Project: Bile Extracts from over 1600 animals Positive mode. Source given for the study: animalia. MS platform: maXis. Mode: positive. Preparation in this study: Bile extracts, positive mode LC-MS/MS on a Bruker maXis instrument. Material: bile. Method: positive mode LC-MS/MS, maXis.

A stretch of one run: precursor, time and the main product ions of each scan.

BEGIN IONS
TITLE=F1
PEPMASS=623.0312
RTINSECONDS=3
125.994 4
204.974 4
247.932 4
269.935 4
274.936 4
287.948 5
289.943 8
290.923 5
329.954 4
331.952 10
333.947 4
351.964 7
353.954 5
391.973 5
393.972 20
395.968 4
413.978 15
415.971 13
455.985 20
457.974 4
475.993 25
477.987 39
478.988 4
540.005 97
541.013 12
558.018 27
559.014 6
623.032 100
END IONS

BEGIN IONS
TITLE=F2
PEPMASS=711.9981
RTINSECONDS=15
120.006 12
150.012 18
158.960 16
165.988 40
169.962 11
169.988 25
174.937 18
201.936 13
226.951 65
232.897 12
237.976 33
242.925 100
255.951 12
255.977 13
258.891 26
260.024 15
260.896 14
271.919 12
285.985 21
297.958 11
301.971 26
305.959 61
306.954 14
310.916 11
321.937 17
362.922 22
378.888 13
446.833 12
END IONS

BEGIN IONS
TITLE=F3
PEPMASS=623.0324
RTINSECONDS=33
269.936 6
287.947 6
289.947 9
290.925 5
291.941 6
292.929 4
309.953 5
329.959 5
331.954 10
333.950 7
351.961 12
353.957 7
391.978 4
393.968 30
395.965 4
413.979 15
415.969 14
455.989 24
457.983 7
475.997 29
477.990 41
478.980 5
479.004 5
540.007 100
541.003 12
558.017 40
559.017 5
623.032 94
END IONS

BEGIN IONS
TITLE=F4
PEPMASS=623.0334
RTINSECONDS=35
125.991 7
248.981 5
269.939 6
287.941 7
289.947 10
290.922 5
292.928 6
311.949 5
331.954 14
349.952 5
351.956 8
353.955 8
393.968 27
395.967 5
413.980 18
415.975 19
455.986 20
456.986 6
457.981 12
475.998 25
477.992 44
478.968 6
495.993 5
540.007 100
541.008 10
558.018 37
559.006 5
623.033 91
END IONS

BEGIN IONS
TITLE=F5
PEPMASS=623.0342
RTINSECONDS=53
125.990 4
204.974 4
245.936 4
269.937 4
287.948 6
289.944 6
290.927 5
291.939 4
309.954 4
331.951 12
333.952 4
351.961 10
352.944 5
353.957 6
373.971 5
393.971 23
395.968 4
413.978 13
415.972 16
455.988 19
457.982 6
475.993 21
477.989 34
478.988 5
540.007 100
541.012 13
558.019 35
623.032 81
END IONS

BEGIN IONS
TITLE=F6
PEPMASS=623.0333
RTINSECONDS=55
204.972 4
269.931 5
287.947 5
289.943 7
291.939 6
292.921 4
329.958 6
331.953 12
333.949 5
351.959 10
352.944 4
353.953 6
373.962 5
393.970 24
395.968 5
413.976 18
415.973 20
416.967 4
455.985 18
457.987 7
475.993 27
477.987 42
478.991 6
540.004 100
541.010 15
558.016 39
602.024 4
623.033 91
END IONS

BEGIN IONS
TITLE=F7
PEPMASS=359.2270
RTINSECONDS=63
101.072 7
115.040 5
116.070 7
129.032 6
129.057 5
130.050 100
131.053 10
140.097 7
147.074 87
148.010 5
148.055 16
148.078 10
155.116 6
165.075 7
183.121 9
185.165 93
186.170 11
199.059 8
203.110 5
213.159 12
216.149 5
228.043 5
229.114 11
246.146 7
247.123 7
271.112 6
END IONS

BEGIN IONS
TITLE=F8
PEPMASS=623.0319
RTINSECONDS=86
125.992 6
204.973 5
269.940 6
274.929 4
289.938 7
290.924 4
309.950 5
331.952 14
351.961 9
352.940 6
353.954 5
373.959 6
391.976 5
393.969 26
395.968 5
413.974 16
415.973 14
455.986 21
457.981 8
475.991 19
477.988 40
478.982 5
539.902 6
540.007 100
541.008 12
558.017 34
559.027 4
623.032 97
END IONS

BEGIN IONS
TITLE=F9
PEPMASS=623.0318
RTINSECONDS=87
125.990 6
247.932 5
269.938 5
274.932 4
289.948 7
290.931 7
291.939 7
311.949 4
329.957 6
331.953 13
333.950 5
351.958 9
353.952 6
393.970 29
395.970 6
413.977 20
415.970 13
455.988 27
457.987 6
475.993 30
477.988 44
478.984 5
539.889 4
540.005 100
541.011 14
558.016 34
559.020 4
623.032 89
END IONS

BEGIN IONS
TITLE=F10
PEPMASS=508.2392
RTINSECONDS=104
101.052 4
103.058 5
120.080 25
121.083 11
138.056 4
142.103 4
157.095 21
167.071 4
169.072 4
177.131 4
185.091 59
186.096 4
191.117 27
193.081 30
195.063 5
219.109 6
223.088 6
254.087 7
254.112 15
272.122 12
285.093 5
290.088 11
290.134 100
291.144 15
316.163 4
343.129 7
361.168 10
454.342 4
END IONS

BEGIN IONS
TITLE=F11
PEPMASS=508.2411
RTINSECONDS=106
120.080 42
121.064 5
135.069 5
141.101 8
157.059 8
157.097 47
158.104 8
169.098 7
170.071 4
175.073 10
185.090 74
186.091 9
190.060 4
191.117 24
192.117 5
193.080 35
194.086 7
203.068 9
219.113 9
237.086 5
254.097 8
254.119 7
272.127 9
288.118 5
290.130 100
291.123 10
294.150 4
361.143 6
END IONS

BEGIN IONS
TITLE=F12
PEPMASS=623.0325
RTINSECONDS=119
125.991 5
204.974 4
289.942 9
290.923 6
291.943 6
309.951 5
311.947 6
329.961 6
331.953 14
351.959 9
352.946 6
353.954 6
373.962 5
393.971 25
395.972 5
413.976 18
415.970 16
455.987 27
457.982 8
475.993 26
477.989 37
478.985 6
495.991 4
540.006 100
541.010 10
558.018 32
559.019 5
623.033 83
END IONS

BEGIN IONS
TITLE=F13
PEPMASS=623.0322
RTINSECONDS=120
269.936 4
287.948 4
289.945 7
290.921 5
291.937 4
309.951 4
311.945 4
331.953 12
351.958 11
352.948 4
353.953 4
373.965 4
391.965 4
393.970 26
395.970 6
413.979 16
415.972 16
455.989 22
457.983 7
475.995 16
477.914 4
477.990 39
478.985 4
540.006 100
541.006 10
558.019 39
559.023 5
623.032 86
END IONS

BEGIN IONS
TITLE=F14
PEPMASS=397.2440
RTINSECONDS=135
115.093 5
116.041 6
116.069 11
120.063 4
121.051 4
136.013 4
136.081 9
157.104 8
157.133 9
165.052 5
177.133 5
184.004 4
185.133 4
205.106 4
213.122 100
214.127 15
221.114 4
230.060 4
237.998 4
278.087 4
315.121 4
325.118 4
352.095 4
END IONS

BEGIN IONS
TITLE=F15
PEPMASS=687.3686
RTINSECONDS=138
101.072 7
119.080 8
157.135 45
175.110 5
177.084 12
185.091 22
185.128 45
186.088 9
186.136 7
197.123 7
212.103 8
230.113 31
231.109 6
256.130 6
268.166 27
274.139 100
275.146 18
285.193 15
286.175 20
303.200 14
353.174 6
384.189 9
396.222 11
414.231 11
415.240 6
425.158 7
468.208 6
687.367 7
END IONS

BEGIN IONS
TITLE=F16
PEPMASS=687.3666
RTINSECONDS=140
101.066 5
119.078 9
157.136 17
158.132 5
177.089 12
178.085 6
185.094 22
185.128 46
197.127 7
208.115 5
212.102 7
230.113 28
268.164 20
274.138 100
275.134 7
285.195 16
286.179 17
301.138 4
303.190 8
384.196 13
385.173 8
396.223 10
402.208 5
414.232 11
425.162 5
468.223 4
503.241 4
687.363 8
END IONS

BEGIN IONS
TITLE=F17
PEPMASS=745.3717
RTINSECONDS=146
119.082 10
157.097 6
157.131 12
185.093 16
185.130 36
195.072 4
202.124 5
212.096 7
215.137 7
230.111 20
235.091 12
243.138 8
268.121 5
268.166 16
285.192 6
286.172 12
303.186 7
314.132 5
326.174 7
332.143 100
333.147 7
396.161 5
396.220 8
414.219 6
415.236 7
442.190 13
460.188 5
745.370 10
END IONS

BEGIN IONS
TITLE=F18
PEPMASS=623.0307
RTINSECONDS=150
125.992 5
287.945 5
289.941 9
290.925 5
291.937 8
292.921 4
309.950 5
311.945 6
329.959 5
331.953 10
351.961 7
353.955 6
373.965 5
393.968 22
395.962 5
413.973 18
415.971 11
416.968 4
455.986 21
457.988 5
475.922 4
475.992 27
477.986 40
478.985 6
540.005 100
541.012 14
558.019 37
623.034 90
END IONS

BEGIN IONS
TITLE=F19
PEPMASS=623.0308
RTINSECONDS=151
247.935 4
269.933 6
287.947 5
289.941 9
290.926 5
292.924 4
311.948 4
329.959 5
331.955 15
333.951 4
351.959 11
352.945 5
353.953 7
393.973 23
395.964 6
413.974 15
415.972 14
416.960 4
455.988 20
457.987 5
475.996 30
477.990 36
478.990 7
540.006 100
541.013 13
558.017 29
559.020 6
623.031 90
END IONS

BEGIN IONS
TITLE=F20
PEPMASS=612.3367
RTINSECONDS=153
129.098 16
157.097 16
185.095 23
189.070 6
193.132 6
199.121 6
213.097 6
222.116 6
237.104 6
238.083 6
240.133 31
256.145 8
260.119 100
261.114 9
261.135 14
262.131 8
279.083 7
325.213 6
335.189 8
335.214 15
337.182 9
353.155 7
353.219 23
355.231 6
373.211 7
413.122 8
610.287 7
612.340 13
END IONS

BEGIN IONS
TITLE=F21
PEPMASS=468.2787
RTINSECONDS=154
115.079 6
116.072 14
120.077 8
129.103 5
143.073 7
154.065 5
157.083 5
157.128 6
164.063 6
172.136 5
173.125 5
176.082 5
178.070 6
183.144 8
187.143 7
197.131 5
207.078 5
208.066 8
213.124 100
214.126 12
238.118 7
240.138 8
257.100 6
269.116 5
279.087 5
326.176 6
327.217 6
357.111 6
END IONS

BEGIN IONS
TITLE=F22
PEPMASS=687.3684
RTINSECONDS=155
101.069 7
119.082 12
157.098 7
157.134 43
177.086 26
185.093 22
185.129 51
186.134 6
195.078 5
197.129 5
209.091 7
212.105 8
230.115 44
231.117 7
268.165 28
274.140 100
275.140 16
285.191 15
286.175 20
303.199 11
353.177 6
384.186 14
385.172 7
396.224 20
399.219 6
402.196 7
414.232 10
486.221 5
END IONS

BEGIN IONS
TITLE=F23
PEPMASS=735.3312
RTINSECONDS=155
120.081 10
155.082 15
169.098 5
177.108 7
205.097 8
212.100 10
230.108 7
244.131 5
276.110 5
276.140 7
288.120 100
289.124 16
290.123 4
306.141 11
331.151 5
332.165 5
349.185 13
350.200 4
359.161 16
376.205 4
377.184 11
402.212 4
403.201 7
420.213 8
430.220 7
448.228 14
449.229 4
735.342 7
END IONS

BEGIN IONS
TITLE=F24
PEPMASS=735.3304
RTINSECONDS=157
120.077 10
155.080 11
169.072 7
176.110 7
198.084 7
205.096 9
212.095 7
230.121 8
276.138 8
288.119 100
289.113 14
306.129 6
306.159 10
331.157 7
332.172 8
346.181 6
347.180 6
349.190 24
356.152 6
357.102 7
359.154 20
377.176 12
378.179 6
386.187 5
420.219 10
448.223 19
717.318 6
735.332 5
END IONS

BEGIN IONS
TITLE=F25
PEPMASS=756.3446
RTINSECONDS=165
127.085 15
155.079 27
173.091 9
199.108 26
213.122 10
217.085 14
227.102 100
228.111 18
245.082 30
245.112 11
256.138 11
266.110 12
284.087 12
284.121 69
285.129 10
342.163 56
358.163 11
397.152 9
397.210 28
399.149 16
399.186 29
400.188 18
415.175 9
512.273 13
513.256 10
641.271 27
642.273 9
756.347 9
END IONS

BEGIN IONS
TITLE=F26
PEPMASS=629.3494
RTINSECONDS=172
126.054 13
141.102 21
148.064 7
169.094 39
170.102 5
173.127 7
183.111 16
184.114 7
185.090 3
197.129 3
201.126 10
204.080 3
212.100 4
213.088 5
213.123 4
215.141 5
219.097 33
220.044 3
228.138 4
247.104 3
294.148 3
296.197 12
316.148 100
317.154 15
318.152 4
326.130 3
368.127 3
429.234 9
END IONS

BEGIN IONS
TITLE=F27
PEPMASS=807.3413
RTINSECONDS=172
98.063 5
110.070 6
116.077 5
130.087 7
138.051 5
144.085 5
155.070 10
201.089 5
212.075 5
223.037 5
233.153 5
235.076 5
288.120 8
307.143 4
386.192 7
395.172 5
457.136 6
476.172 6
502.231 4
600.188 5
646.279 5
710.240 6
710.300 6
717.278 6
717.307 6
771.323 6
791.326 5
807.332 100
END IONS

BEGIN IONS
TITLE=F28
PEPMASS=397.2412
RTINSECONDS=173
116.074 13
120.082 4
121.086 4
126.019 2
138.056 3
138.091 3
157.132 11
166.058 3
168.054 3
177.135 3
185.093 3
191.077 4
202.115 5
211.156 3
212.090 3
213.053 4
213.122 100
214.126 11
234.130 3
256.084 3
258.082 4
261.079 3
262.095 2
296.118 3
298.135 3
304.114 3
335.086 4
395.203 4
END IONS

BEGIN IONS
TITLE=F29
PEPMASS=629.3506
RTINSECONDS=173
126.049 14
141.101 26
155.082 6
169.097 51
183.107 15
183.153 9
184.070 7
184.118 5
201.100 7
201.125 13
213.125 13
219.098 23
220.094 7
225.124 6
296.196 11
298.090 6
302.137 5
316.148 100
317.155 22
318.128 5
318.166 7
356.158 7
360.122 6
398.189 6
421.115 6
430.246 6
485.194 5
587.357 7
END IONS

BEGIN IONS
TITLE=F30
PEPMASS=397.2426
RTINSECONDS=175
95.044 3
98.055 2
110.066 3
116.068 14
120.079 8
136.076 5
145.106 2
152.069 3
157.131 9
165.084 2
171.121 3
177.097 3
177.131 2
178.048 4
178.121 2
181.067 4
184.063 4
186.100 4
188.121 2
190.089 3
213.123 100
214.121 11
223.077 3
225.103 3
259.119 2
270.171 4
271.191 4
395.185 4
END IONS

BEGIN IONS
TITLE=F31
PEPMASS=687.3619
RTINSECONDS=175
130.086 13
131.086 6
141.101 21
144.097 6
148.046 5
157.108 6
157.135 13
169.096 35
177.085 9
185.087 5
185.129 16
211.146 6
219.096 14
230.114 9
231.125 12
241.119 36
259.126 5
268.167 7
269.167 6
274.143 32
286.178 5
316.149 100
317.149 25
354.195 12
399.221 16
400.208 5
402.203 6
429.223 8
END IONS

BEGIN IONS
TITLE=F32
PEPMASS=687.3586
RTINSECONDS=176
130.081 14
141.104 14
157.113 7
157.133 10
169.094 34
175.066 5
185.132 15
187.131 6
208.092 5
219.100 13
227.092 6
230.109 20
231.113 5
241.118 52
259.127 10
268.159 6
274.106 7
274.137 20
275.141 9
285.124 5
302.171 5
316.149 100
317.150 17
353.176 5
354.194 10
396.233 5
399.226 8
400.229 6
END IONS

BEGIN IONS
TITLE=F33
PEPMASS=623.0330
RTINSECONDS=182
155.081 12
199.106 7
225.125 5
227.103 31
228.108 5
256.131 5
284.124 25
289.941 7
329.962 5
331.952 13
333.947 5
351.959 11
352.941 4
373.963 7
393.969 21
413.975 13
415.970 14
416.962 5
455.987 20
457.983 7
475.994 24
477.988 38
478.986 5
540.007 100
541.010 12
558.021 33
559.022 5
623.032 95
END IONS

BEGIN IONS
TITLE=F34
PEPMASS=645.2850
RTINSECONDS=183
185.055 1
217.065 1
267.095 1
283.148 1
343.121 1
359.160 1
364.144 1
373.194 1
374.160 1
401.186 1
419.192 6
421.061 1
421.128 1
421.187 1
467.038 1
502.231 14
503.183 1
503.235 3
530.155 1
530.226 5
531.228 2
548.232 16
549.230 3
550.192 1
617.298 1
627.279 1
643.255 1
645.284 100
END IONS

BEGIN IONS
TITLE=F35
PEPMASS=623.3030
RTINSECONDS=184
125.991 7
127.086 14
155.081 34
199.108 17
227.102 71
228.104 9
256.128 16
284.123 65
285.126 12
287.951 8
324.151 9
331.953 15
351.204 13
351.963 12
353.954 7
379.200 10
393.972 26
413.974 17
415.970 17
455.989 24
457.982 7
475.994 33
477.986 40
480.247 8
508.236 10
540.005 100
541.012 13
558.017 38
END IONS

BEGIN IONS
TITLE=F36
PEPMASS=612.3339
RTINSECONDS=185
129.102 9
137.045 11
148.008 7
148.059 6
184.072 7
185.095 16
192.133 6
195.115 6
201.116 8
215.101 7
219.038 6
222.125 10
223.071 8
237.100 6
240.123 17
260.125 100
261.115 9
263.106 7
271.177 8
294.145 7
299.051 8
303.087 31
321.150 8
327.159 6
335.204 15
353.216 12
374.208 8
516.235 13
END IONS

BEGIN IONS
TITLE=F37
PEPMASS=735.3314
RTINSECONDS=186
152.036 5
155.081 10
173.095 5
175.125 8
205.097 13
210.077 5
212.102 14
230.100 7
283.143 10
288.118 100
289.123 28
290.128 6
306.126 7
329.099 7
349.182 13
350.189 10
359.122 7
359.158 12
377.179 23
403.196 11
420.216 15
421.224 8
430.172 7
448.213 11
506.212 5
557.263 5
644.030 7
735.338 6
END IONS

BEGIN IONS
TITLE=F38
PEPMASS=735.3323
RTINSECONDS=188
120.080 4
155.081 6
169.104 4
177.103 3
205.097 6
212.104 11
230.111 7
276.133 6
283.135 5
288.118 100
289.119 14
290.126 3
306.142 7
315.078 5
332.158 6
346.160 4
349.184 12
350.180 5
359.154 21
360.168 4
377.174 10
378.179 7
402.214 7
420.210 16
421.223 4
430.197 3
448.202 13
449.219 10
END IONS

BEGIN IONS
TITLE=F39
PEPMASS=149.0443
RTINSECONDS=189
104.958 100
END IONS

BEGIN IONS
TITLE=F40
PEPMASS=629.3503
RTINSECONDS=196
141.103 24
148.062 7
169.097 41
170.101 5
173.129 7
175.119 4
183.113 13
184.070 2
187.106 2
201.120 11
202.126 3
219.098 21
220.101 3
296.197 9
298.155 4
316.148 100
317.150 19
429.236 5
END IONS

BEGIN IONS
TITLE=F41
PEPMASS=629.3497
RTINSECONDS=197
141.101 20
148.062 2
169.096 44
170.097 2
173.127 4
183.113 14
201.121 11
219.096 24
220.096 2
296.192 6
298.143 3
316.149 100
317.152 17
318.150 3
429.237 4
END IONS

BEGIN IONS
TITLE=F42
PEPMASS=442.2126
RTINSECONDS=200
98.057 11
120.080 100
126.054 21
130.049 15
148.060 40
167.119 11
181.118 7
191.117 92
192.116 12
193.118 7
195.112 71
199.108 19
219.112 19
227.103 19
241.081 15
259.092 17
266.149 8
292.166 10
296.157 9
316.166 13
324.154 22
356.152 9
374.156 40
389.222 8
393.207 9
413.217 20
421.206 21
422.212 7
END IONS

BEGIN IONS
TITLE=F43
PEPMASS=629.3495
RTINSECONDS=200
141.101 21
148.059 4
169.097 41
170.100 4
173.128 5
183.113 13
201.123 10
219.097 22
296.193 7
298.139 3
316.149 100
317.151 15
318.153 2
429.234 5
END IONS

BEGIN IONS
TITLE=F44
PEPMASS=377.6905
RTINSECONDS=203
98.056 5
120.079 100
121.086 13
126.032 5
126.056 15
137.041 5
167.084 5
167.118 16
191.116 65
192.110 7
192.128 10
195.112 33
196.120 8
213.117 5
215.145 7
219.107 11
227.101 7
243.141 5
245.111 74
246.118 9
257.100 8
266.154 5
283.103 6
285.084 6
316.159 5
341.149 7
342.164 45
343.170 16
END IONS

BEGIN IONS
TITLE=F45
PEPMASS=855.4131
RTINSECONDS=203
155.077 18
199.089 18
199.110 19
215.099 21
227.101 77
245.074 24
245.112 12
284.124 100
285.126 14
316.138 14
324.152 22
342.161 71
343.165 13
344.144 45
369.214 12
397.204 30
398.212 11
399.186 70
401.156 12
415.192 11
429.229 17
457.209 14
512.238 15
512.279 21
514.254 19
740.351 40
741.334 13
855.408 80
END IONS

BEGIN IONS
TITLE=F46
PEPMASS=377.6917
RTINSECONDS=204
98.063 7
120.081 96
121.083 7
126.055 16
148.066 8
157.068 7
167.117 8
169.095 7
191.118 72
192.124 9
195.113 48
207.088 6
219.113 24
227.101 12
245.112 100
246.116 11
257.089 10
260.124 5
265.109 10
266.156 6
283.115 6
285.087 7
316.165 8
341.124 8
341.154 7
342.165 59
343.165 14
359.127 7
END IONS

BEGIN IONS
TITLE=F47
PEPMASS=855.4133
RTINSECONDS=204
127.084 8
155.079 23
199.100 10
215.102 17
227.102 100
228.109 9
235.088 9
284.117 50
324.137 8
324.159 10
326.170 9
342.114 10
342.166 59
343.162 16
344.143 36
345.143 8
358.164 12
397.213 18
398.212 10
399.184 46
415.183 17
457.225 16
498.210 9
512.275 22
514.252 12
740.357 29
741.366 11
855.415 30
END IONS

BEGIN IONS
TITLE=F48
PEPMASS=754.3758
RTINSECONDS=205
126.053 6
136.078 5
147.077 5
167.112 7
191.117 5
195.109 14
201.128 5
219.116 11
228.106 4
238.122 4
243.083 4
245.113 27
246.104 3
315.165 7
316.101 3
316.162 17
342.167 68
343.171 8
344.168 4
413.222 6
439.216 43
440.221 14
495.281 5
536.151 4
536.268 100
537.209 8
537.274 26
538.269 6
END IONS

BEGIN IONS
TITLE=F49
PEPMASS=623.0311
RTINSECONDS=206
185.093 4
233.163 4
287.947 4
289.937 5
290.133 9
292.919 4
331.952 13
333.950 7
349.963 4
351.955 7
353.954 5
361.179 4
373.965 5
393.969 25
395.966 4
413.974 13
414.967 5
415.973 14
455.986 18
457.989 6
475.992 18
477.990 37
478.999 4
539.894 5
540.005 95
541.007 14
558.016 38
623.031 100
END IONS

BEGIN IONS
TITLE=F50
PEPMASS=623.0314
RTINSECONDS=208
155.081 6
157.098 6
185.088 7
227.104 6
233.164 13
261.158 8
289.946 9
290.133 27
291.136 6
291.936 5
316.151 6
331.950 13
351.957 7
361.168 8
373.964 5
393.971 27
395.958 6
413.978 12
415.973 12
455.985 19
457.984 8
475.991 24
477.990 37
478.987 6
540.008 100
541.010 15
558.016 33
623.033 90
END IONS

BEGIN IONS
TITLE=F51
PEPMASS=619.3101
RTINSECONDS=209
120.078 11
127.085 22
155.081 58
185.094 14
199.107 20
201.088 26
219.144 19
227.102 42
233.164 16
247.144 13
256.128 17
261.158 15
284.123 59
290.134 36
316.150 77
317.154 12
373.171 51
374.173 12
393.969 17
413.976 15
415.971 12
455.987 18
475.994 23
477.989 41
520.239 16
540.008 100
558.023 33
619.307 14
END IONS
